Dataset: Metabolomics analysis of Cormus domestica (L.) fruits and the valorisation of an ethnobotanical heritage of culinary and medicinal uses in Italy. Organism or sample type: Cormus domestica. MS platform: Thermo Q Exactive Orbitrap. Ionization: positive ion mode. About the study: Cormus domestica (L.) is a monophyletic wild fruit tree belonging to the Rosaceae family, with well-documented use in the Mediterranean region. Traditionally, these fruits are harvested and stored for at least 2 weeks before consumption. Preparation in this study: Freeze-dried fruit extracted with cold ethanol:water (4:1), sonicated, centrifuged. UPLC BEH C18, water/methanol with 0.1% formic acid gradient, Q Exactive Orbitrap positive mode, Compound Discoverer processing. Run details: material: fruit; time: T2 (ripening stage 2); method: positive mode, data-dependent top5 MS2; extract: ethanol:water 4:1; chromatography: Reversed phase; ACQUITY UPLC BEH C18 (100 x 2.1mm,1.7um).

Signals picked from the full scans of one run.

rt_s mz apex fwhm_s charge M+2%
741 116.9816 7.3e5 20 - -
741 460.3565 6.0e5 16 - -
742 919.7142 4.0e6 18 1 24
742 387.0565 8.2e5 126 - -
743 272.9441 1.1e6 129 - -
746 634.8755 9.7e5 101 - -
746 120.1017 9.7e5 128 - -
749 492.8837 1.6e6 105 - -
750 75.0997 1.4e6 122 - -
750 103.1309 1.3e6 143 - -
751 149.0230 1.7e6 11 - -
753 566.8882 1.4e6 111 - -
753 172.9876 6.0e5 17 - -
754 424.8963 2.7e6 106 - -
754 217.1043 2.1e6 147 - -
754 239.1250 1.6e6 165 - -
754 211.0937 1.1e6 129 - -
754 203.0427 6.8e5 14 - -
754 90.9776 6.0e5 13 - -
755 356.9090 2.9e6 106 - -
755 255.1563 1.8e6 128 - -
756 129.0520 5.5e6 142 - -
756 297.1960 1.2e6 133 - -
756 242.9253 6.5e5 60 - -
756 362.9260 4.3e6 108 1 -
756 173.0782 2.5e6 131 - -
756 498.9007 2.1e6 113 - -
756 149.0229 1.5e6 5 - -
756 229.1406 7.4e5 145 - -
758 279.0931 7.1e5 138 - -
759 86.0963 9.2e5 126 - -
759 696.8460 6.6e5 78 - -
760 116.1432 3.6e6 140 - -
760 225.1094 1.8e6 159 - -
760 246.8977 1.7e6 109 - -
760 261.1306 1.3e6 139 - -
760 702.8629 7.4e5 102 - -
761 548.5032 5.1e6 4 1 -
761 576.5345 3.2e6 4 1 -
761 475.4139 1.6e6 4 - -
761 167.0311 1.1e6 123 - -
761 249.1571 7.8e5 126 - -
761 152.0457 6.1e5 86 - -
761 127.1227 6.0e5 116 - -
762 294.9387 4.4e6 109 - -
762 201.0367 1.8e6 147 - -
762 560.5033 1.5e6 4 - -
762 241.1407 1.4e6 129 - -
762 380.8755 1.3e6 105 - -
762 560.8712 1.2e6 105 - -
762 107.0490 1.1e6 4 - -
762 216.9223 9.9e5 118 - -
762 80.9477 6.8e5 169 - -
763 641.5105 8.3e5 5 - -
763 203.0610 6.1e5 19 - -
764 242.2839 1.7e6 133 - -
764 204.9568 1.5e6 117 - -
764 248.8965 1.2e6 103 - -
764 168.9955 1.5e6 93 - -
764 162.9915 1.1e6 95 - -
764 172.9876 7.6e5 9 - -
764 169.0467 6.7e5 122 - -
764 209.0782 6.6e5 165 - -
766 448.8628 1.4e6 106 - -
766 180.1355 6.6e5 132 - -
768 382.8723 7.4e5 66 - -
769 237.1457 9.5e5 126 - -
769 551.4429 8.4e5 3 - -
769 236.9066 6.4e5 27 - -
770 304.8943 7.4e5 39 - -
770 139.0728 7.2e5 58 - -
771 141.0884 1.0e6 106 - -
771 129.0300 2.2e6 86 - -
771 187.0575 1.1e6 122 - -
771 628.8585 8.5e5 97 - -
772 281.0481 3.1e6 122 - -
772 201.1095 2.7e6 111 - -
772 173.0418 1.9e6 146 - -
772 231.0473 8.7e5 131 - -
772 245.1146 8.1e5 127 - -
772 203.0427 6.4e5 22 - -
772 516.8502 6.1e5 64 - -
773 236.0713 1.7e6 130 - -
774 149.0230 1.6e6 6 - -
775 185.1146 5.3e6 115 - -
775 171.0989 3.4e6 120 - -
775 181.0832 1.1e6 193 - -
776 157.0833 4.8e6 128 - -
776 217.0680 1.2e6 130 - -
776 301.0751 7.5e5 128 - -
776 133.0303 6.2e5 35 - -
777 239.1614 1.7e6 129 - -
778 213.1458 1.8e6 147 - -
778 450.8596 7.8e5 59 - -
778 554.8544 6.4e5 53 - -
778 312.8882 3.7e6 107 - -
778 253.1407 1.6e6 129 - -
778 316.8838 1.4e6 110 - -
778 183.0262 6.7e5 121 - -
779 119.0188 3.5e6 68 - -
